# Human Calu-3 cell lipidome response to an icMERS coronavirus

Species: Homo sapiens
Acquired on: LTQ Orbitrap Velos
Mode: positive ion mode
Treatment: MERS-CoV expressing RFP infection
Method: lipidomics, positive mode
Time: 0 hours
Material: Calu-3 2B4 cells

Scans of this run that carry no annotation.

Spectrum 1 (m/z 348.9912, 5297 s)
#Product m/z|INTENSITY
331.331|100
267.008|36
289.162|21
291.100|20
330.260|15
307.193|14
261.176|13
340.212|13
332.225|11
308.004|9
219.189|8
341.136|8
251.085|8
303.172|8
275.177|8
193.165|7
313.241|7
321.287|7
191.129|7
287.257|7
205.059|6
177.072|5

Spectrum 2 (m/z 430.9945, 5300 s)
#Product m/z|INTENSITY
98.984|100
104.992|75
311.295|66
208.953|40
210.950|22
312.299|13
320.918|8
343.017|6
184.985|6
318.918|5
105.056|3
348.042|3
151.821|3
90.059|3
104.072|3
209.809|3
369.841|3

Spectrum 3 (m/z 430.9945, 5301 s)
#Product m/z|INTENSITY
311.363|100
320.919|88
413.346|57
318.910|53
349.005|52
371.166|34
208.989|23
237.110|22
373.156|20
412.317|20
104.933|18
343.042|17
312.231|15
342.051|13
372.220|12
387.293|12
370.188|11
414.301|11
346.127|8
210.981|8
259.149|7
357.252|7

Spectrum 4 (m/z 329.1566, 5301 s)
#Product m/z|INTENSITY
98.984|100
255.120|79
329.152|77
183.062|39
197.079|31
137.057|21
269.964|18
181.083|18
123.041|18
268.263|15
266.005|14
215.093|8
197.113|8
189.050|7
224.980|7
209.095|7
158.905|7
255.154|6
129.947|6
222.793|5
141.131|5
209.246|4

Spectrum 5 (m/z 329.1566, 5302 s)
#Product m/z|INTENSITY
255.080|100
311.099|92
252.927|68
251.032|48
183.005|42
269.145|32
312.141|29
136.902|26
197.174|26
268.276|25
267.199|17
187.172|15
271.105|14
195.065|14
123.089|14
181.033|13
286.106|13
209.001|13
270.161|12
285.190|11
287.232|10
301.106|10

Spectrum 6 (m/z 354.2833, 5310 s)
#Product m/z|INTENSITY
103.025|100
175.065|59
337.251|41
336.290|26
294.201|6
295.181|5
319.340|4
269.123|4
272.055|3
312.287|3
296.257|3
266.231|3
297.251|3
267.131|2
164.130|2
310.271|2
280.068|2
252.176|2
253.263|2
292.240|2
276.322|2
222.265|2

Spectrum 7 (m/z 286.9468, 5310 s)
#Product m/z|INTENSITY
104.992|100
177.067|22
205.045|4
160.977|2
179.006|2
220.276|2
149.133|2
155.068|2
217.888|1
194.158|1

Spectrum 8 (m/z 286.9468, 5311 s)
#Product m/z|INTENSITY
104.921|100
269.271|44
204.976|26
227.131|19
228.943|17
268.214|16
245.219|15
270.113|10
226.278|9
225.140|7
213.219|6
175.180|6
155.073|5
259.263|5
244.170|5
241.200|5
228.175|5
215.086|4
243.081|4
258.279|4
211.107|4
199.206|4

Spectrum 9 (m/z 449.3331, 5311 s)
#Product m/z|INTENSITY
149.025|100
179.027|93
150.026|84
266.988|82
140.984|63
304.901|58
104.993|58
431.330|56
123.034|55
406.969|55
310.027|50
428.923|49
399.370|48
207.969|47
157.115|45
119.026|44

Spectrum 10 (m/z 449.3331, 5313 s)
#Product m/z|INTENSITY
431.431|100
389.228|58
291.121|24
140.952|24
391.128|21
367.218|18
290.226|16
142.044|15
432.382|14
390.202|14
85.094|12
405.302|12
308.220|12
361.361|11
99.088|10
309.251|8
365.127|8
387.436|8
403.435|7
375.365|7
289.185|7
407.307|7

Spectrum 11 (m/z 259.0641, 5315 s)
#Product m/z|INTENSITY
217.056|100
241.151|79
156.882|52
199.190|39
242.158|34
177.050|24
215.150|16
240.257|14
171.105|10
201.200|8
111.137|7
212.242|7
223.216|7
244.114|6
185.082|6
163.099|6
204.176|5
135.114|5
175.121|5
183.136|5
200.147|4
230.153|4

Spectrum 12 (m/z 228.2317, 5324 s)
#Product m/z|INTENSITY
210.153|100
128.039|80
167.976|76
211.079|59
170.169|36
186.136|29
192.133|20
169.112|17
187.004|16
193.184|11
175.113|10
182.084|8
183.071|6
212.194|6
112.917|6
184.996|6
97.094|6
114.062|5
111.008|5
57.992|5
100.076|5
138.932|4

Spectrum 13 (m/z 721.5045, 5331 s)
#Product m/z|INTENSITY
703.780|100
661.665|93
704.833|35
636.510|33
663.640|31
662.860|29
702.710|26
639.177|26
660.857|21
637.344|20
184.142|18
685.637|17
469.551|17
645.576|16
533.724|14
589.716|13
640.331|13
573.367|12
551.523|12
635.063|12
633.576|12
591.720|11

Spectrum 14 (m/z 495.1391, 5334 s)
#Product m/z|INTENSITY
259.065|100
439.203|36
383.141|9
435.243|1
413.337|1

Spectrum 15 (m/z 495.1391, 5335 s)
#Product m/z|INTENSITY
259.039|100
439.246|76
477.447|17
435.335|9
476.465|9
413.327|8
459.407|5
383.251|4
437.324|4
410.323|3
421.345|3
259.870|3
434.357|2
436.240|2
486.360|2
451.301|2
309.279|2
351.207|2
478.459|2
407.430|2
329.275|1
337.315|1

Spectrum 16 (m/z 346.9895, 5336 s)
#Product m/z|INTENSITY
329.228|100
264.984|32
287.099|30
187.022|24
289.265|22
330.226|15
275.200|14
229.211|14
305.132|13
259.303|12
203.059|10
209.149|10
303.234|10
319.303|10
328.254|9
247.051|9
241.181|9
311.279|9
274.191|9
302.258|8
123.095|7
173.134|7

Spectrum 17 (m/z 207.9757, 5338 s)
#Product m/z|INTENSITY
191.149|100
166.048|89
190.153|42
166.935|40
125.072|33
189.204|32
151.095|28
123.046|21
164.995|21
150.066|19
161.168|16
193.075|14
134.165|14
147.050|14
144.004|13
176.026|11
148.101|11
152.133|10
192.118|10
129.106|9
162.092|8
180.193|8

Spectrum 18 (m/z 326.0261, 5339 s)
#Product m/z|INTENSITY
266.987|100
224.979|56
223.995|28
267.011|21
98.984|13
249.974|12
266.006|11
267.993|6
233.036|4
163.034|3
174.992|3
197.079|3
153.070|3
253.142|2
245.148|2
251.044|2
229.102|2
133.086|2
183.022|2
162.998|1
137.058|1
207.974|1

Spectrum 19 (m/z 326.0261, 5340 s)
#Product m/z|INTENSITY
267.039|100
309.227|28
250.985|28
245.126|16
197.058|13
253.211|9
308.282|9
310.251|8
285.281|8
239.174|7
137.030|7
133.092|6
269.124|6
266.164|5
195.073|5
268.131|5
175.016|4
122.953|4
283.215|4
291.227|4
221.198|4
177.206|3

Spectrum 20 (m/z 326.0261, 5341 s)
#Product m/z|INTENSITY
265.953|100
308.219|38
267.000|30
307.283|17
309.314|16
193.125|6
252.229|5
289.268|5
284.261|4
291.242|4
209.174|4
268.165|4
109.078|4
179.144|3
269.210|3
283.210|3
164.989|3
241.172|3
244.014|3
280.186|3
233.202|3
263.174|3

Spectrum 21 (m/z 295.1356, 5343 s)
#Product m/z|INTENSITY
277.156|100
237.051|27
235.179|16
278.124|13
259.183|12
249.176|12
207.140|10
179.078|9
267.129|8
253.139|8
221.174|7
137.068|6
239.142|6
181.107|5
156.953|5
123.049|4
197.185|4
223.085|4
234.165|4
149.163|4
231.206|3
217.268|3

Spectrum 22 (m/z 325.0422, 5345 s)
#Product m/z|INTENSITY
265.025|100
307.233|89
267.149|23
266.058|19
306.285|17
243.010|14
289.209|13
193.172|12
237.113|11
283.086|9
308.197|7
180.982|7
263.149|6
223.117|6
279.153|6
137.137|6
251.179|6
209.070|5
235.189|5
109.099|4
233.192|4
247.213|4

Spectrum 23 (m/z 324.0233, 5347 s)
#Product m/z|INTENSITY
306.320|100
305.227|85
264.075|76
265.101|74
239.068|34
307.287|24
282.255|22
266.177|22
179.074|18
221.048|16
235.158|12
267.084|12
236.266|12
277.277|11
279.275|11
207.112|10
268.219|10
250.213|9
209.047|8
280.113|8
210.162|7
181.126|7

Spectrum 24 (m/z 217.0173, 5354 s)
#Product m/z|INTENSITY
156.956|100
199.103|47
173.046|40
155.069|22
175.052|15
200.187|7
176.000|6
189.225|5
174.121|5
158.002|4
59.014|4
146.993|4
129.070|4
115.102|3
135.022|3
114.060|3
95.076|3
113.041|2
143.034|2
87.085|2
183.141|2
161.182|1

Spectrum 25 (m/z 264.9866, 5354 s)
#Product m/z|INTENSITY
222.977|100
264.987|81
223.978|34
221.993|8
224.979|6
247.242|5
247.972|2
109.101|2
95.085|2
241.987|1
251.984|1
97.101|1
205.973|1
149.132|1

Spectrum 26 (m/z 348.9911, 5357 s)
#Product m/z|INTENSITY
331.346|100
267.015|34
289.152|27
291.244|22
261.299|22
332.206|16
330.399|14
186.986|11
303.378|11
321.353|10
293.222|10
307.331|9
259.049|8
191.082|7
247.255|7
137.037|7
233.091|6
305.298|6
287.252|6
302.310|5
340.133|5
227.186|5

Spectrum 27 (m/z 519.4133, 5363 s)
#Product m/z|INTENSITY
501.493|100
459.399|35
461.409|30
502.430|25
434.099|19
437.239|18
435.195|17
431.482|9
460.318|9
445.422|8
483.557|8
475.474|7
473.571|7
443.471|7
508.400|6
355.014|6
401.206|5
123.017|5
387.304|5
438.317|5
359.274|5
393.375|4

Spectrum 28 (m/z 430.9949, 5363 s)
#Product m/z|INTENSITY
98.984|100
104.992|77
311.295|70
208.953|50
210.950|22
312.299|12
343.016|11
320.919|8
361.028|6
227.039|4
184.985|4
387.122|3
149.158|3
178.814|3
232.199|3

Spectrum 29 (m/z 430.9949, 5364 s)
#Product m/z|INTENSITY
311.283|100
320.886|85
318.949|52
413.330|52
349.039|49
373.150|27
237.045|25
104.967|20
412.389|19
371.189|18
312.341|18
343.219|17
346.166|12
387.191|11
389.221|9
259.114|9
414.316|8
209.013|8
268.986|7
211.057|7
372.294|7
345.272|7

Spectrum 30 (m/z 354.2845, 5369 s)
#Product m/z|INTENSITY
102.983|100
175.029|64
337.274|33
336.270|17
294.107|9
294.991|6
269.118|4
318.131|3
310.182|3
309.325|3
308.054|2
297.081|2
193.133|2
223.175|2
240.241|2
267.070|2
273.006|2
319.189|2
312.242|2
272.059|2
211.187|2
296.140|2
